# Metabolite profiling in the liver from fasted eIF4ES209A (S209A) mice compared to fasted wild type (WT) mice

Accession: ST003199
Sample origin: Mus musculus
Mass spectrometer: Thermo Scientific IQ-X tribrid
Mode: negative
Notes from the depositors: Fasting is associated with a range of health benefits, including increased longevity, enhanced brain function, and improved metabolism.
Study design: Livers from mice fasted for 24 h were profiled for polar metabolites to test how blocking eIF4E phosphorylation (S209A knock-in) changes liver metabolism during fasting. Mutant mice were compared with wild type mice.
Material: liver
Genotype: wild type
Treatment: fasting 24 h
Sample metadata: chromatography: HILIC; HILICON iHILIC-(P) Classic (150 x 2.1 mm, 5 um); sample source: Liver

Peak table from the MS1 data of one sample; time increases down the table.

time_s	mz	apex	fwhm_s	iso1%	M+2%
454	71.014	6.9e4	6	-	-
454	91.030	5.8e4	14	-	-
454	136.007	5.3e4	10	-	-
454	758.138	4.5e4	7	-	-
454	167.017	3.9e4	10	-	-
454	212.075	3.8e4	14	-	-
454	663.169	3.6e4	7	-	-
454	723.165	2.9e4	6	-	-
454	219.176	2.9e4	17	-	-
454	589.167	2.2e4	6	-	-
454	71.767	2.2e4	10	-	-
454	238.039	2.1e4	7	-	-
454	368.038	2.0e4	12	-	-
454	70.459	1.8e4	7	-	-
454	92.025	1.3e4	52	-	-
454	205.160	1.3e4	19	-	-
456	70.347	1.2e5	9	-	-
456	70.348	9.0e4	9	-	-
456	346.088	7.8e4	9	-	-
456	78.480	4.8e4	9	-	-
456	818.134	2.9e4	6	-	-
456	158.280	2.0e4	10	-	-
456	268.049	2.0e4	14	-	-
456	193.072	1.8e4	19	-	-
457	611.161	2.2e5	7	23	-
457	99.045	1.5e5	4	-	-
457	245.078	9.6e4	9	-	-
457	212.093	2.2e4	10	-	-
457	655.104	2.0e4	6	-	-
457	138.980	1.4e4	9	-	-
459	117.019	1.6e5	13	-	-
459	73.029	1.6e5	16	-	-
459	86.514	1.4e5	10	-	-
459	302.100	1.4e5	9	15	-
459	671.157	1.4e5	7	21	-
459	86.515	1.2e5	10	-	-
459	77.013	1.1e5	9	-	-
459	151.013	9.3e4	9	-	-
459	293.099	9.0e4	9	-	-
459	77.015	7.8e4	7	-	-
459	940.207	5.3e4	7	-	-
459	218.067	4.9e4	7	-	-
459	211.001	4.2e4	12	-	-
459	241.012	3.4e4	10	-	-
459	303.033	3.1e4	9	-	-
459	86.025	2.7e4	20	-	-
459	347.761	2.3e4	7	-	-
459	344.362	2.0e4	6	-	-
459	77.125	1.9e4	6	-	-
459	86.765	1.8e4	10	-	-
459	173.057	1.8e4	9	-	-
459	514.106	1.6e4	9	-	-
459	145.524	1.4e4	6	-	-
459	144.602	1.4e4	6	-	-
460	200.056	2.1e5	10	8	-
460	146.059	1.8e5	9	-	-
460	125.036	1.1e5	12	-	-
460	101.072	7.8e4	9	-	-
460	84.045	6.2e4	9	-	-
460	82.030	5.9e4	17	-	-
460	100.040	5.5e4	16	-	-
460	189.077	4.0e4	9	-	-
460	97.041	3.6e4	12	-	-
460	317.135	3.3e4	9	-	-
460	117.056	2.7e4	13	-	-
460	245.087	2.5e4	10	-	-
460	81.287	2.3e4	9	-	-
460	152.002	2.2e4	17	-	-
460	700.117	1.9e4	9	-	-
460	73.954	1.6e4	6	-	-
460	163.284	1.4e4	6	-	-
462	129.541	1.3e5	9	-	-
462	171.041	1.3e5	9	-	-
462	76.519	1.1e5	10	-	-
462	76.520	9.1e4	10	-	-
462	113.036	8.8e4	10	-	-
462	72.571	8.6e4	7	-	-
462	153.533	7.8e4	9	-	-
462	143.046	7.5e4	9	-	-
462	431.091	7.1e4	9	-	-
462	179.046	7.1e4	9	-	-
462	177.034	5.9e4	10	-	-
462	153.067	5.4e4	10	-	-
462	72.572	5.3e4	7	-	-
462	254.078	4.9e4	9	-	-
462	157.051	4.7e4	17	-	-
462	187.109	4.5e4	9	-	-
462	114.020	4.3e4	10	-	-
462	160.008	3.8e4	9	-	-
462	960.222	3.8e4	6	-	-
462	468.129	3.2e4	7	-	-
462	95.025	2.7e4	41	-	-
462	675.120	2.6e4	4	-	-
462	144.030	2.3e4	9	-	-
462	182.046	2.3e4	6	-	-
462	349.045	1.9e4	7	-	-
462	135.045	1.9e4	28	-	-
462	262.086	1.6e4	6	-	-
462	291.049	1.6e4	6	-	-
462	323.110	1.6e4	6	-	-
463	613.160	2.4e5	7	23	12
463	458.048	1.5e5	6	-	-
463	135.541	1.2e5	10	-	-
463	257.054	1.1e5	7	-	-
463	328.059	5.9e4	9	-	-
463	365.136	5.3e4	7	-	-
463	197.056	2.8e4	10	-	-
463	167.044	2.6e4	9	-	-
463	393.151	2.2e4	6	-	-
463	260.023	1.8e4	10	-	-
463	304.667	1.6e4	6	-	-
463	94.030	1.5e4	63	-	-
463	307.495	1.5e4	9	-	-
465	222.978	1.1e5	6	-	-
465	71.014	1.0e5	12	-	-
465	808.171	9.1e4	7	-	-
465	949.169	8.3e4	7	28	-
465	96.009	8.1e4	10	-	-
465	101.061	6.3e4	7	-	-
465	83.050	5.7e4	7	-	-
465	418.069	4.9e4	7	-	-
465	288.109	4.6e4	7	-	-
465	214.058	3.6e4	7	-	-
465	214.049	3.4e4	9	-	-
465	535.119	2.8e4	7	-	-
465	332.110	2.6e4	7	-	-
465	107.688	2.4e4	4	-	-
465	300.049	2.0e4	6	-	-
465	153.537	1.9e4	10	-	-
465	210.911	1.4e4	16	-	-
466	335.065	6.5e4	7	-	-
466	189.054	3.3e4	9	-	-
466	100.077	2.9e4	12	-	-
467	851.166	7.2e4	7	-	-
467	787.117	3.3e4	10	34	-
467	207.051	1.9e4	9	-	-
467	258.039	1.8e4	7	-	-
467	927.150	1.8e4	7	-	-
467	817.172	1.4e4	9	-	-
469	73.567	8.8e4	10	-	-
469	73.568	6.2e4	9	-	-
469	687.107	4.2e4	7	-	-
469	408.012	2.6e4	9	-	-
469	662.604	2.2e4	9	-	-
469	269.523	2.1e4	7	-	-
469	165.525	1.7e4	9	-	-
469	73.678	1.6e4	9	-	-
469	73.680	1.4e4	9	-	-
469	135.013	1.3e4	9	-	-
470	993.657	9.4e4	9	84	-
470	96.009	6.4e4	51	-	-
470	231.062	5.1e4	12	-	-
470	128.038	3.8e4	7	-	-
470	147.043	3.8e4	9	-	-
470	168.028	3.2e4	10	-	-
470	192.043	2.9e4	9	-	-
470	831.137	1.8e4	9	-	-
470	128.041	1.8e4	7	-	-
472	558.065	4.7e4	15	-	-
472	335.075	4.1e4	9	-	-
472	829.138	2.8e4	7	-	-
472	216.993	2.3e4	9	-	-
472	405.152	2.0e4	10	-	-
472	337.044	1.6e4	7	-	-
472	395.048	1.4e4	6	-	-
473	321.131	5.3e4	10	13	-
473	173.003	3.9e4	9	-	-
473	208.029	2.4e4	9	-	-
473	303.072	1.9e4	9	-	-
473	276.066	1.9e4	9	-	-
475	261.073	2.1e5	7	11	-
475	200.057	1.7e5	7	-	-
475	204.051	1.3e5	7	8	-
475	243.062	1.2e5	9	10	9
475	175.061	1.1e5	10	8	-
475	225.062	9.1e4	9	-	-
475	378.098	6.4e4	10	15	-
475	267.072	4.3e4	9	-	-
475	375.070	3.7e4	7	-	-
475	391.136	3.6e4	18	-	-
475	182.046	3.2e4	7	-	-
475	314.065	3.1e4	6	-	-
475	141.056	2.8e4	13	-	-
475	260.078	2.1e4	12	-	-
475	239.140	1.9e4	21	-	-
475	180.034	1.9e4	7	-	-
475	303.120	1.8e4	6	-	-
475	259.013	1.6e4	7	-	-
476	257.043	2.0e5	6	7	-
476	247.094	1.1e5	7	-	-
476	265.083	1.0e5	7	-	-
476	305.045	7.4e4	15	-	-
476	264.109	7.1e4	9	16	-
476	171.006	6.9e4	9	-	-
476	259.094	6.1e4	6	-	-
476	174.017	4.3e4	13	-	-
476	246.017	4.2e4	13	-	-
476	236.078	4.1e4	7	-	-
476	177.041	3.7e4	10	-	-
476	224.166	3.7e4	7	-	-
476	318.119	3.6e4	6	-	-
476	215.056	3.4e4	7	-	-
476	316.035	3.4e4	10	-	-
476	126.056	3.2e4	19	-	-
476	427.103	2.8e4	9	-	-
476	164.562	2.7e4	7	-	-
476	359.121	2.3e4	7	-	-
476	304.061	2.1e4	10	-	-
476	238.109	2.1e4	15	-	-
476	278.088	2.0e4	6	-	-
476	334.072	2.0e4	10	-	-
476	316.115	1.8e4	12	-	-
476	185.057	1.8e4	9	-	-
476	220.029	1.7e4	13	-	-
476	318.095	1.7e4	7	-	-
476	270.029	1.6e4	9	-	-
476	330.131	1.5e4	7	-	-
476	173.057	1.4e4	9	-	-
478	247.040	1.5e5	7	-	-
478	298.024	1.4e5	9	8	-
478	123.902	1.2e5	22	-	-
478	121.030	1.1e5	22	10	-
478	348.087	9.1e4	9	13	-
478	281.045	8.3e4	13	-	-
478	165.041	7.9e4	13	-	-
478	261.029	6.6e4	7	-	-
478	150.995	6.3e4	6	-	-
478	182.013	6.2e4	7	-	-
478	307.103	6.1e4	9	-	-
478	237.125	5.8e4	10	-	-
478	173.046	5.6e4	7	-	-
478	140.072	5.2e4	18	-	-
478	125.900	5.1e4	10	-	-
478	268.050	4.2e4	7	-	-
478	173.009	4.0e4	7	-	-
478	170.997	4.0e4	13	-	-
478	203.056	3.9e4	16	-	-
478	183.041	3.9e4	7	-	-
478	102.020	3.6e4	12	-	-
478	108.013	3.3e4	9	-	-
478	112.988	3.3e4	21	-	-
478	88.988	3.1e4	9	-	-
478	345.142	3.0e4	7	-	-
478	163.025	2.9e4	12	-	-
478	202.072	2.6e4	13	-	-
478	249.098	2.5e4	9	-	-
478	579.063	2.5e4	9	-	-
478	133.014	2.3e4	10	-	-
478	330.156	2.3e4	6	-	-
478	100.934	2.2e4	4	-	-
478	186.041	2.2e4	9	-	-
478	152.002	2.1e4	10	-	-
478	118.999	2.1e4	15	-	-
478	72.009	1.8e4	12	-	-
478	229.072	1.8e4	9	-	-
478	345.088	1.8e4	10	-	-
478	264.073	1.8e4	6	-	-
478	169.062	1.8e4	6	-	-
478	127.897	1.7e4	22	-	-
478	191.056	1.7e4	9	-	-
478	245.033	1.6e4	25	-	-
478	75.022	1.5e4	9	-	-
479	480.130	1.5e5	7	17	-
479	187.061	7.9e4	9	-	-
479	150.034	7.7e4	9	-	-
479	276.109	7.5e4	7	-	-
479	266.034	5.5e4	7	-	-
479	143.071	4.1e4	7	-	-
479	213.052	2.6e4	6	-	-
479	184.062	1.9e4	22	-	-
479	504.116	1.9e4	6	-	-
479	209.013	1.5e4	7	-	-
479	290.088	1.3e4	12	-	-
481	114.020	1.4e5	9	-	-
481	396.116	6.9e4	9	-	-
481	272.054	5.0e4	7	-	-
481	682.128	3.8e4	13	29	-
481	133.027	2.5e4	7	-	-
481	154.012	2.4e4	9	-	-
481	189.041	2.0e4	19	-	-
481	352.127	1.7e4	7	-	-
481	158.046	1.5e4	13	-	-
481	625.160	1.4e4	7	-	-
482	211.038	1.9e5	9	6	-
482	262.093	1.9e5	10	12	15
482	130.051	7.3e4	9	-	-
482	289.104	5.4e4	10	-	-
482	213.017	5.1e4	10	-	-
482	154.028	4.7e4	10	-	-
482	324.076	3.1e4	7	-	-
482	561.112	2.4e4	7	-	-
482	521.133	2.4e4	7	-	-
482	429.105	2.3e4	6	-	-
482	96.046	2.2e4	10	-	-
482	243.099	2.1e4	10	-	-
482	254.034	1.9e4	9	-	-
482	88.043	1.4e4	24	-	-
484	142.051	2.2e5	9	6	-
484	308.099	1.2e5	9	12	-
484	116.072	1.2e5	13	6	-
484	265.025	6.9e4	9	-	-
484	145.014	6.2e4	13	-	-
484	85.123	6.2e4	10	-	-
484	308.031	5.3e4	9	-	-
484	234.697	4.7e4	7	-	-
484	85.125	4.2e4	9	-	-
484	788.087	3.2e4	10	29	-
484	98.061	2.8e4	9	-	-
484	393.536	2.6e4	9	-	-
484	116.047	2.4e4	9	-	-
484	580.122	2.0e4	10	-	-
484	110.061	2.0e4	9	-	-
484	140.012	1.9e4	9	-	-
484	381.543	1.8e4	9	-	-
484	408.151	1.6e4	7	-	-
485	949.174	8.7e4	7	31	-
485	198.041	7.2e4	7	-	-
485	154.051	5.7e4	9	-	-
485	357.089	3.7e4	19	-	-
485	397.116	3.7e4	7	-	-
485	474.084	3.7e4	7	-	-
485	315.023	3.1e4	9	-	-
485	343.128	3.0e4	6	-	-
485	434.124	3.0e4	10	-	-
485	117.056	2.4e4	18	-	-
485	355.088	2.2e4	13	-	-
485	489.142	1.5e4	9	-	-
487	168.043	1.2e5	7	-	-
487	87.045	1.2e5	7	-	-
487	225.065	1.2e5	7	-	-
487	122.985	1.1e5	9	-	-
487	95.962	7.1e4	9	-	-
487	152.012	6.2e4	9	-	-
487	91.030	4.2e4	28	-	-
487	280.036	3.5e4	7	-	-
487	307.115	3.3e4	9	-	-
487	242.080	2.6e4	9	-	-
487	144.030	2.1e4	12	-	-
487	79.957	2.0e4	21	-	-
487	173.093	1.9e4	7	-	-
487	98.974	1.4e4	6	-	-
488	304.115	2.1e5	8	11	-
488	343.091	5.1e4	9	-	-
488	245.078	4.7e4	8	-	-
488	111.508	3.4e4	8	-	-
488	227.068	3.1e4	8	-	-
488	202.036	3.0e4	8	-	-
488	162.041	2.2e4	7	-	-
488	250.093	2.2e4	8	-	-
490	357.104	2.4e5	9	13	-
490	200.057	2.4e5	8	9	-
490	156.067	1.1e5	8	9	-
490	382.101	5.4e4	8	-	-
490	184.038	2.3e4	9	-	-
490	330.060	2.1e4	6	-	-
490	401.133	1.7e4	6	-	-
491	108.530	9.6e4	8	-	-
491	349.089	5.2e4	5	-	-
491	191.997	2.5e4	8	-	-
493	423.030	1.4e5	9	13	-
493	98.025	1.3e5	73	-	-
493	86.517	9.1e4	6	-	-
493	176.936	7.0e4	9	-	-
493	239.023	6.8e4	9	-	-
493	84.009	6.4e4	9	-	-
493	529.118	4.7e4	8	-	-
493	301.966	4.6e4	9	-	-
493	273.966	2.6e4	6	-	-
493	157.027	1.9e4	6	-	-
493	191.056	1.9e4	9	-	-
493	84.046	1.5e4	8	-	-
493	316.086	1.3e4	8	-	-
494	333.059	1.2e5	7	12	-
494	595.044	4.3e4	7	-	-
494	396.037	3.6e4	6	-	-
494	116.983	3.5e4	10	-	-
494	122.976	2.5e4	10	-	-
494	367.065	2.4e4	10	-	-
494	354.073	2.3e4	7	-	-
494	526.086	1.4e4	6	-	-
494	834.116	1.3e4	6	-	-
496	478.090	8.8e4	9	16	-
496	518.070	8.2e4	9	17	-
496	192.988	5.6e4	7	-	-
496	537.016	3.5e4	7	-	-
496	296.021	2.9e4	7	-	-
496	365.002	2.8e4	7	-	-
496	767.058	1.8e4	6	-	-
496	152.996	1.6e4	13	-	-
496	253.998	1.6e4	7	-	-
496	698.100	1.3e4	6	-	-
497	472.063	5.8e4	9	10	-
497	515.034	5.8e4	7	-	-
497	375.081	4.5e4	6	-	-
497	250.973	4.2e4	9	-	-
497	468.033	3.1e4	9	-	-
497	286.093	2.6e4	7	-	-
497	85.755	2.4e4	6	-	-
497	261.008	2.0e4	10	-	-
497	85.756	2.0e4	7	-	-
